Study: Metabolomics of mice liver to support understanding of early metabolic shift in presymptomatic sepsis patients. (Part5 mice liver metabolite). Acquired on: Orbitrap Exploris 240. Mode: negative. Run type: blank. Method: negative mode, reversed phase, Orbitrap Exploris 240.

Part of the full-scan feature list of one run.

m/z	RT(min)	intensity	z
167.923	12.99	3.0e4	-
488.779	12.99	2.9e4	-
482.811	12.99	2.8e4	-
215.862	12.99	2.8e4	-
477.141	13.00	4.1e4	-
468.816	13.00	3.6e4	-
526.182	13.00	2.8e4	-
466.161	13.01	4.6e4	-
266.896	13.01	4.2e4	-
203.074	13.01	3.6e4	-
320.834	13.01	3.5e4	-
407.879	13.01	2.8e4	-
170.833	13.02	5.1e4	-
517.779	13.02	3.1e4	-
101.981	13.02	2.9e4	-
173.876	13.03	3.5e4	-
403.850	13.03	3.1e4	-
667.704	13.04	4.0e4	-
350.858	13.04	3.9e4	-
288.936	13.04	3.6e4	-
418.846	13.04	3.5e4	-
321.872	13.04	3.2e4	-
221.842	13.04	3.0e4	-
318.798	13.04	3.0e4	-
123.911	13.04	3.0e4	-
536.166	13.04	2.7e4	-
474.781	13.04	2.7e4	-
308.864	13.06	3.6e4	-
212.921	13.07	5.9e4	-
209.918	13.07	3.8e4	-
168.836	13.07	3.2e4	-
324.846	13.07	2.9e4	-
744.785	13.07	2.2e4	-
262.858	13.08	4.0e4	-
235.827	13.08	3.7e4	-
306.925	13.08	3.7e4	-
369.877	13.08	3.5e4	-
527.808	13.08	3.5e4	-
455.787	13.08	3.4e4	-
500.784	13.08	3.3e4	-
